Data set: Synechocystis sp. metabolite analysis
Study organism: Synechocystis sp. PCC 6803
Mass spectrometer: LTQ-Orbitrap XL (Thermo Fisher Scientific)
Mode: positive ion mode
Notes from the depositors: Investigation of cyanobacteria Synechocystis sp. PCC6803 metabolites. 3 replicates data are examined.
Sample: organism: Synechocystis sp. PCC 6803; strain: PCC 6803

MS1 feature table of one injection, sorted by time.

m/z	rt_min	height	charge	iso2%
446.9369	14.45	3.0e6	1	27
393.0071	14.45	2.8e6	1	12
430.9630	14.45	2.2e6	1	20
631.9462	14.45	1.2e6	1	30
615.9722	14.45	1.1e6	1	28
377.0333	14.45	4.7e5	-	-
816.9554	14.45	4.3e5	-	-
599.9983	14.45	4.2e5	-	-
778.9995	14.45	3.8e5	-	-
544.9139	14.45	2.8e5	-	-
192.0243	14.45	2.7e5	-	-
371.0252	14.50	3.5e6	1	15
355.0513	14.50	1.0e6	1	6
150.0646	14.50	9.4e5	-	-
295.1135	14.50	3.0e5	-	-
282.0486	14.55	4.0e5	-	-
613.1756	14.60	2.0e6	1	-
244.0927	14.60	1.2e6	1	-
579.9901	14.60	3.8e5	-	-
394.9809	14.66	1.1e6	1	10
504.0782	14.66	8.8e5	1	-
379.0070	14.66	4.7e5	-	-
564.0161	14.66	2.8e5	-	-
488.1043	14.66	2.8e5	-	-
175.1077	14.71	3.1e5	-	-
329.9153	14.78	5.5e5	1	-
219.0975	14.78	5.0e5	1	-
413.8766	14.78	3.3e5	-	-
259.9391	14.83	3.3e5	-	-
221.9832	14.89	5.2e5	-	-
374.8084	14.89	2.7e5	-	-
206.8858	14.93	1.7e6	1	21
290.8471	14.93	1.4e6	1	29
174.8959	14.93	9.8e5	-	-
442.7958	14.93	4.6e5	1	33
526.7572	14.93	2.9e5	-	-
195.9773	14.93	2.8e5	-	-
1139.6517	14.99	6.1e6	1	27
255.0974	14.99	4.4e6	1	1
274.8732	14.99	1.2e6	1	22
190.9119	14.99	1.1e6	-	-
358.8345	14.99	6.9e5	1	28
212.8518	14.99	5.1e5	-	-
196.8778	14.99	3.5e5	-	-
426.8218	14.99	3.0e5	-	-
209.9565	15.10	6.7e5	-	-
829.3927	15.10	3.7e5	2	-
409.0741	15.16	7.5e5	1	-
193.9826	15.16	4.4e5	-	-
158.9220	15.22	6.5e5	-	-
342.8606	15.22	4.1e5	-	-
174.9379	15.22	3.6e5	-	-
304.0596	15.22	2.9e5	-	-
258.8993	15.28	9.9e5	-	-
326.8866	15.28	6.6e5	-	-
178.0087	15.28	3.6e5	-	-
410.8479	15.28	3.2e5	-	-
478.8353	15.28	2.7e5	-	-
394.8740	15.34	6.5e5	-	-
462.8614	15.34	5.6e5	-	-
530.8489	15.34	3.8e5	-	-
180.9039	15.34	3.5e5	-	-
316.8786	15.34	3.2e5	-	-
598.8364	15.34	3.1e5	-	-
242.9253	15.40	2.7e6	-	-
310.9127	15.40	1.1e6	1	8
514.8749	15.40	8.1e5	1	8
650.8499	15.40	4.6e5	1	-
248.8912	15.40	3.5e5	-	-
369.0068	15.40	3.1e5	1	-
786.8249	15.40	3.0e5	-	-
158.9640	15.46	4.3e6	-	-
378.9001	15.46	1.2e6	1	7
446.8875	15.46	1.1e6	1	8
277.1029	15.46	6.8e5	1	-
582.8624	15.46	5.5e5	1	-
718.8374	15.46	4.1e5	1	-
702.8635	15.46	3.9e5	1	-
210.9355	15.46	3.6e5	-	-
504.8670	15.46	2.6e5	-	-
226.9514	15.52	5.3e6	1	1
1123.6780	15.52	5.2e6	-	-
362.9262	15.52	1.8e6	1	-
294.9388	15.52	1.7e6	-	-
430.9135	15.52	1.5e6	1	3
498.9010	15.52	1.0e6	1	2
566.8885	15.52	6.6e5	1	-
433.0926	15.52	6.3e5	1	-
232.9174	15.52	5.0e5	-	-
271.1879	15.52	4.4e5	1	-
436.8795	15.52	3.3e5	-	-
501.0800	15.52	3.1e5	-	-
838.8383	15.52	2.8e5	1	-
854.8124	15.52	2.8e5	1	-
300.9047	15.58	5.0e5	-	-
365.1052	15.58	4.2e5	1	-
634.8760	15.64	4.8e5	1	-
770.8509	15.64	3.2e5	1	-
164.9300	15.70	4.9e5	-	-
569.1336	15.70	4.3e5	1	-
